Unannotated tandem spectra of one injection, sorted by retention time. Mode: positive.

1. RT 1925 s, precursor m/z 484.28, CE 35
230.97 : 14
232.08 : 7
233.04 : 26
248.95 : 59
250.36 : 61
251.04 : 100
267.03 : 6
268.13 : 3
268.90 : 5
282.05 : 9
283.44 : 23
284.10 : 57
285.36 : 5
286.06 : 26
304.64 : 4
306.75 : 17
394.15 : 5
394.85 : 4
398.21 : 4
443.29 : 6

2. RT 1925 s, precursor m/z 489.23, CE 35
287.16 : 100
288.13 : 74
357.18 : 8
358.27 : 18
388.44 : 5
401.25 : 4
402.26 : 13
431.31 : 11
432.32 : 54

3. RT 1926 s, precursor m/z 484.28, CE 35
230.94 : 19
247.92 : 4
248.95 : 100
282.02 : 32
284.12 : 13
304.91 : 11
392.54 : 7

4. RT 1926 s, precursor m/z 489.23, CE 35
287.13 : 100
357.19 : 16
387.31 : 5
401.30 : 9
431.26 : 39

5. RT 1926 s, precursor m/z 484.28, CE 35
231.02 : 17
248.92 : 100
250.00 : 13
282.04 : 25
283.15 : 8
284.14 : 11
304.76 : 12
392.60 : 4

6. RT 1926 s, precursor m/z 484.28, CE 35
200.80 : 3
230.95 : 10
231.94 : 5
233.09 : 21
248.32 : 6
249.01 : 32
249.99 : 25
251.03 : 100
267.31 : 4
282.05 : 5
283.26 : 8
284.12 : 48
286.18 : 18
306.73 : 8
324.51 : 3
394.67 : 6
397.92 : 4

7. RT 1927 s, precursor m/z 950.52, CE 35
700.05 : 18
715.30 : 18
718.33 : 32
761.18 : 21
774.02 : 24
848.57 : 27
862.34 : 21
906.52 : 100
918.98 : 10
930.72 : 32
932.41 : 47
933.48 : 38

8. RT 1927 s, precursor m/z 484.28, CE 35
230.96 : 18
247.74 : 4
248.96 : 100
266.39 : 3
282.02 : 34
284.19 : 12
304.71 : 13
392.80 : 4

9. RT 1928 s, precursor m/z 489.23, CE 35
287.12 : 100
357.17 : 15
387.40 : 5
401.23 : 8
431.31 : 37

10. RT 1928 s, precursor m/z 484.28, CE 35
230.92 : 24
232.06 : 6
248.34 : 19
249.05 : 100
250.10 : 31
265.11 : 3
266.24 : 5
267.09 : 4
282.12 : 39
283.18 : 16
284.12 : 15
285.10 : 4
304.94 : 13
305.89 : 5
322.78 : 3
359.14 : 3
392.52 : 3
393.70 : 3

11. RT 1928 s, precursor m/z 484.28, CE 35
231.05 : 11
232.37 : 7
233.03 : 16
248.98 : 45
249.98 : 26
251.07 : 100
267.03 : 4
268.86 : 3
282.07 : 6
283.15 : 7
284.21 : 52
285.30 : 3
286.21 : 19
304.73 : 4
306.80 : 7
394.89 : 4
398.02 : 4

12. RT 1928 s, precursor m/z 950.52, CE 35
366.44 : 22
415.34 : 44
819.75 : 64
862.36 : 100
904.77 : 9
906.36 : 85
912.60 : 16
918.48 : 42
930.85 : 28

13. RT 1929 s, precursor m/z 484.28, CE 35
231.05 : 20
248.39 : 23
249.01 : 100
266.58 : 7
282.06 : 41
284.11 : 14
304.33 : 4
304.97 : 12
392.74 : 5

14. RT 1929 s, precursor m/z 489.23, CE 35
287.07 : 100
357.18 : 16
387.34 : 5
401.32 : 10
431.27 : 40

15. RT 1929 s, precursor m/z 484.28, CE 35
200.98 : 4
230.98 : 20
232.03 : 12
248.91 : 100
249.97 : 57
266.14 : 4
266.99 : 6
282.04 : 30
283.09 : 27
284.03 : 11
285.23 : 8
304.77 : 8
305.77 : 9
393.71 : 5

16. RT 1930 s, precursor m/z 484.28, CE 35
231.01 : 12
231.98 : 5
233.08 : 20
249.01 : 51
250.19 : 34
251.06 : 100
267.11 : 6
268.11 : 4
268.97 : 4
282.16 : 6
283.15 : 8
284.13 : 53
286.19 : 13
305.98 : 3
306.82 : 10
342.51 : 3
394.26 : 5
394.94 : 4
398.13 : 3

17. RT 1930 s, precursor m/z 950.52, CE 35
387.06 : 82
505.52 : 33
565.51 : 53
628.81 : 65
769.43 : 62
825.88 : 100
874.90 : 95
890.83 : 95
902.69 : 52
906.68 : 54

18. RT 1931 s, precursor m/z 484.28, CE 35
231.08 : 15
248.93 : 100
266.75 : 4
282.09 : 33
284.07 : 13
304.97 : 9
392.82 : 3

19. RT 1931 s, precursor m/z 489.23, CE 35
287.17 : 100
357.21 : 15
387.39 : 5
401.20 : 10
431.28 : 42

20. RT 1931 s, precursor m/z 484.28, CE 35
230.92 : 15
248.92 : 100
250.00 : 4
266.61 : 5
282.21 : 29
284.17 : 10
304.92 : 10
392.58 : 5

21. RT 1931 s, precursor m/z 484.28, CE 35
230.93 : 13
232.13 : 4
233.12 : 19
248.97 : 46
250.20 : 33
251.13 : 100
267.15 : 4
268.97 : 4
282.07 : 4
283.37 : 10
284.20 : 51
285.99 : 31
304.63 : 6
306.03 : 5
306.93 : 6
394.24 : 5
394.93 : 7
398.15 : 3

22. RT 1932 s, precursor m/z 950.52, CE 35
283.77 : 25
457.51 : 7
543.60 : 87
592.73 : 8
684.90 : 49
689.65 : 19
695.96 : 100
748.37 : 21
761.40 : 23
842.48 : 19
892.33 : 20
906.56 : 44
916.44 : 21
930.07 : 49
932.04 : 29
933.03 : 27

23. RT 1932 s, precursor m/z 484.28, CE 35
231.01 : 20
248.40 : 16
249.04 : 100
266.21 : 3
282.12 : 36
284.01 : 15
304.75 : 10
392.89 : 5

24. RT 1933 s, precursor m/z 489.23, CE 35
287.12 : 100
357.20 : 14
387.35 : 5
401.25 : 11
431.32 : 38

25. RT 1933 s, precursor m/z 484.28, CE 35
231.01 : 21
232.14 : 8
248.99 : 100
249.96 : 61
266.07 : 4
282.11 : 30
283.06 : 22
284.08 : 15
285.14 : 12
304.53 : 7
306.00 : 7
392.49 : 3
393.49 : 4

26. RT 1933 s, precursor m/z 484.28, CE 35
230.93 : 10
231.93 : 4
233.07 : 24
249.02 : 44
250.24 : 26
251.06 : 100
266.88 : 5
268.70 : 3
282.02 : 5
283.29 : 9
284.13 : 46
285.15 : 4
286.13 : 16
304.61 : 4
306.66 : 9
394.69 : 7

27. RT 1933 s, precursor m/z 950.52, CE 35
273.47 : 48
363.46 : 40
469.46 : 76
545.12 : 37
566.27 : 50
631.39 : 99
654.32 : 91
665.60 : 46
702.31 : 32
718.44 : 50
744.22 : 27
749.10 : 34
788.08 : 26
788.95 : 71
884.85 : 32
887.26 : 25
898.54 : 47
906.51 : 99
910.52 : 57
930.78 : 100
932.13 : 82
932.77 : 73

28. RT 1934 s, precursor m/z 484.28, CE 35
230.54 : 4
231.14 : 13
248.97 : 100
282.11 : 34
284.08 : 13
304.94 : 8
392.62 : 4

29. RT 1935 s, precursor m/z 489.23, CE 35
287.10 : 100
357.24 : 15
387.24 : 5
401.25 : 10
431.25 : 40

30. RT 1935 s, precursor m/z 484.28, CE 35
230.95 : 14
232.19 : 10
233.17 : 18
249.03 : 50
250.32 : 32
251.04 : 100
266.84 : 4
268.91 : 4
282.29 : 4
283.36 : 7
284.12 : 55
285.19 : 4
286.16 : 26
304.60 : 5
305.47 : 3
306.91 : 10
394.58 : 4
398.06 : 3

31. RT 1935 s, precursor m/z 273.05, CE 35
199.09 : 37
201.14 : 10
215.14 : 6
229.15 : 46
230.16 : 3
243.08 : 92
244.10 : 4
245.14 : 100
246.14 : 5
273.13 : 6

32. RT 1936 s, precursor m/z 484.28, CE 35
231.09 : 17
248.97 : 100
282.14 : 31
284.15 : 13
304.98 : 8
392.49 : 3

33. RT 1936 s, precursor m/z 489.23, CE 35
287.15 : 100
357.25 : 14
387.39 : 6
401.21 : 9
431.32 : 39

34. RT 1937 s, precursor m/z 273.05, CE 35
199.17 : 38
201.16 : 12
215.21 : 4
229.08 : 42
243.14 : 93
245.03 : 100
246.08 : 4
273.13 : 6

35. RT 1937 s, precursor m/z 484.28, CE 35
230.47 : 6
231.17 : 21
232.15 : 13
248.38 : 23
249.00 : 100
249.94 : 71
266.08 : 4
266.96 : 4
282.11 : 39
283.16 : 33
284.10 : 21
285.21 : 13
304.88 : 14
305.84 : 11
355.40 : 5
393.76 : 8
397.24 : 6
399.24 : 5
411.37 : 5
439.19 : 4
441.27 : 8
467.51 : 7

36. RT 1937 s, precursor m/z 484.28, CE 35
230.88 : 17
232.00 : 11
233.02 : 21
248.97 : 85
250.18 : 48
251.03 : 100
266.55 : 4
267.17 : 5
268.11 : 6
268.86 : 5
281.98 : 11
283.20 : 12
284.14 : 47
285.33 : 7
286.22 : 24
304.43 : 4
305.07 : 6
306.88 : 7
392.87 : 5
397.87 : 4
443.44 : 8
467.74 : 5

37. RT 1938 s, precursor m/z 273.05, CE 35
199.10 : 42
201.16 : 10
215.26 : 5
229.10 : 42
231.17 : 3
243.15 : 100
244.39 : 8
245.13 : 95
246.19 : 5
273.05 : 6

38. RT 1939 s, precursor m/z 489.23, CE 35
287.15 : 100
357.19 : 16
387.29 : 5
401.18 : 11
431.31 : 41

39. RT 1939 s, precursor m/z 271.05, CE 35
197.05 : 15
199.19 : 23
215.19 : 5
227.12 : 32
241.10 : 39
242.25 : 4
243.13 : 100
244.12 : 4
253.08 : 10
271.17 : 5

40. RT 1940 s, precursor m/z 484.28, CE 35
231.05 : 18
248.92 : 100
266.28 : 3
266.96 : 3
282.02 : 30
284.10 : 12
304.75 : 8
392.65 : 5
465.19 : 6
465.95 : 4

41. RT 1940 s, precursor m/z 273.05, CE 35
199.13 : 43
201.12 : 13
215.20 : 5
229.10 : 50
230.18 : 5
231.21 : 7
243.13 : 98
244.35 : 11
245.10 : 100
246.27 : 5
252.24 : 4
255.26 : 3
273.23 : 8

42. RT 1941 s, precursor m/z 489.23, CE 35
287.15 : 100
357.22 : 16
387.24 : 6
401.26 : 11
431.33 : 41
445.36 : 4

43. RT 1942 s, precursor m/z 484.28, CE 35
231.04 : 19
248.40 : 12
249.04 : 100
265.08 : 5
266.23 : 4
267.02 : 3
282.12 : 30
284.18 : 10
304.86 : 7
350.97 : 9
352.15 : 8
353.13 : 6
392.53 : 4
465.29 : 10
466.01 : 6
466.90 : 4

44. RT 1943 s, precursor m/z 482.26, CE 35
145.08 : 4
192.86 : 6
231.05 : 17
248.99 : 29
265.02 : 22
350.97 : 100
464.58 : 12

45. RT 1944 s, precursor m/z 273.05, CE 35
187.17 : 6
199.10 : 39
201.10 : 11
215.10 : 7
227.19 : 4
229.10 : 48
230.15 : 10
231.19 : 17
232.09 : 6
243.12 : 100
244.25 : 9
245.16 : 95
246.27 : 4
252.22 : 11
254.28 : 4
255.16 : 11
261.02 : 7
273.13 : 7

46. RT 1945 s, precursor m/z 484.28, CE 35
231.01 : 24
248.96 : 100
250.05 : 4
251.02 : 3
264.98 : 7
266.13 : 5
282.05 : 24
284.19 : 11
304.31 : 4
305.00 : 7
351.04 : 34
352.06 : 19
353.07 : 18
392.66 : 5
464.50 : 5
465.38 : 9
466.00 : 7
467.01 : 4

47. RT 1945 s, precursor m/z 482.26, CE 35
193.04 : 11
213.09 : 3
231.16 : 18
249.00 : 39
265.05 : 31
315.05 : 5
350.50 : 24
351.18 : 100
374.98 : 3
384.35 : 3
464.13 : 7
464.94 : 6

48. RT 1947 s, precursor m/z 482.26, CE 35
192.88 : 8
230.93 : 20
249.01 : 28
265.05 : 23
315.08 : 4
350.46 : 20
351.13 : 100
464.58 : 5

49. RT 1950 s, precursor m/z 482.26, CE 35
144.98 : 4
193.16 : 4
231.02 : 20
248.84 : 55
264.93 : 25
297.08 : 3
304.77 : 7
315.18 : 4
349.61 : 4
350.97 : 100
384.36 : 5
393.55 : 3
463.63 : 5
464.58 : 13

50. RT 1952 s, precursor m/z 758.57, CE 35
422.66 : 8
502.57 : 6
503.52 : 9
552.58 : 7
553.35 : 11
628.30 : 8
655.51 : 8
661.25 : 9
668.95 : 8
671.45 : 11
701.55 : 7
712.19 : 21
713.41 : 100
714.47 : 35
715.65 : 88
716.91 : 10
722.27 : 8
735.84 : 7
738.69 : 21
739.45 : 29
740.59 : 21
741.53 : 15

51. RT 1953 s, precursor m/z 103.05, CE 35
59.91 : 100
74.99 : 4
81.78 : 62
86.00 : 9
90.70 : 39

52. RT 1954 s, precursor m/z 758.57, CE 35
281.36 : 20
502.48 : 21
503.60 : 28
553.20 : 65
554.25 : 17
555.37 : 25
564.24 : 18
628.32 : 20
635.13 : 20
694.17 : 18
711.44 : 18
712.86 : 25
713.49 : 100
714.56 : 39
715.40 : 88
736.61 : 20
737.69 : 19
738.72 : 18
739.44 : 70
740.47 : 34
741.50 : 20
744.32 : 15

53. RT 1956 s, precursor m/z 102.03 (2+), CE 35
59.94 : 100
74.98 : 6
81.81 : 55
86.06 : 9
90.68 : 31

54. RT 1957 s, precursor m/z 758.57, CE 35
281.04 : 17
319.16 : 12
496.35 : 40
502.32 : 27
553.29 : 27
554.35 : 16
569.33 : 14
576.11 : 16
596.54 : 13
616.81 : 16
654.59 : 12
670.41 : 15
672.93 : 17
691.70 : 19
694.62 : 12
699.26 : 13
713.30 : 12
714.50 : 100
715.57 : 48
726.34 : 14
740.35 : 90
748.18 : 18

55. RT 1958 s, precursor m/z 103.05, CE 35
59.99 : 100
75.08 : 5
81.85 : 65
86.05 : 12
90.77 : 35

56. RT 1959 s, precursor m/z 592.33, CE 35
201.09 : 6
213.14 : 5
231.01 : 63
247.98 : 6
248.98 : 46
251.09 : 7
265.10 : 5
303.20 : 33
304.55 : 10
305.26 : 75
320.59 : 7
321.22 : 35
322.93 : 8
338.91 : 61
356.86 : 51
392.26 : 8
484.89 : 9
546.43 : 5
557.21 : 6
571.73 : 7
573.71 : 21
574.70 : 100

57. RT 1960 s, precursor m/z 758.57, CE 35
364.31 : 7
496.43 : 7
502.66 : 25
583.54 : 10
587.48 : 10
628.30 : 100
657.35 : 13
671.15 : 49
673.53 : 9
674.61 : 8
680.90 : 7
701.27 : 35
702.50 : 13
713.34 : 8
715.02 : 38
715.65 : 91
716.39 : 8
721.93 : 11
728.23 : 7
739.34 : 12
740.46 : 11
741.30 : 37

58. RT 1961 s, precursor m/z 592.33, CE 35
201.02 : 10
213.17 : 6
231.00 : 66
232.09 : 6
248.92 : 62
250.09 : 5
250.97 : 6
303.05 : 42
305.00 : 100
306.03 : 5
321.05 : 54
322.10 : 8
322.90 : 26
338.90 : 62
341.10 : 5
356.87 : 57
357.97 : 5
392.58 : 7
557.10 : 5
572.95 : 19
573.67 : 11
574.59 : 67

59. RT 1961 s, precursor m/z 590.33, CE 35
231.09 : 100
248.91 : 61
287.23 : 11
297.21 : 6
303.12 : 76
305.14 : 57
319.18 : 28
321.01 : 28
322.72 : 26
337.03 : 25
338.59 : 34
339.28 : 15
354.74 : 18
356.99 : 36
411.03 : 7
505.15 : 6
525.83 : 8
546.54 : 7
554.75 : 11
558.51 : 6
572.09 : 74
572.83 : 89

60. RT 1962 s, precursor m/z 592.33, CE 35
182.85 : 15
227.22 : 16
230.99 : 23
232.04 : 16
271.17 : 14
287.12 : 76
301.97 : 100
305.14 : 17
306.10 : 14
317.26 : 39
322.13 : 14
339.04 : 16
339.96 : 21
345.37 : 18
359.09 : 13
373.31 : 32
403.16 : 12
431.25 : 36
489.17 : 38
549.49 : 14
575.26 : 65
576.10 : 23

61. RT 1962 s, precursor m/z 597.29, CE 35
182.35 : 5
182.97 : 12
200.23 : 5
214.17 : 6
227.05 : 5
229.18 : 14
243.13 : 12
271.04 : 18
272.06 : 10
289.06 : 75
303.91 : 100
305.15 : 11
319.16 : 64
345.20 : 8
347.15 : 26
361.33 : 6
363.19 : 17
375.19 : 32
405.35 : 8
433.22 : 28
449.28 : 6
491.16 : 31

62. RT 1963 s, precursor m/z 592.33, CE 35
201.11 : 17
212.95 : 9
230.98 : 100
233.17 : 9
248.38 : 7
248.99 : 67
303.07 : 62
304.63 : 36
305.29 : 88
321.09 : 74
322.15 : 8
322.88 : 37
338.42 : 16
339.06 : 63
340.96 : 9
356.42 : 21
357.04 : 59
392.77 : 7
556.94 : 10
572.92 : 28
573.84 : 27
574.72 : 75

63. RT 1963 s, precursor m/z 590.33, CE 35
198.99 : 26
230.93 : 76
233.26 : 18
248.83 : 56
251.21 : 20
288.48 : 17
300.31 : 19
302.95 : 100
304.88 : 33
321.09 : 78
336.99 : 48
339.10 : 35
344.87 : 21
354.94 : 25
356.55 : 39
527.05 : 25
532.14 : 21
546.13 : 25
555.13 : 18
561.65 : 19
572.36 : 98
573.29 : 41

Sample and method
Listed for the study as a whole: Medicago truncatula, blank sample
Instrument: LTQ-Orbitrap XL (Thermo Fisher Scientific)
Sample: tissue: shoot; organism: Medicago truncatula; treatment: 18O-labeled
Data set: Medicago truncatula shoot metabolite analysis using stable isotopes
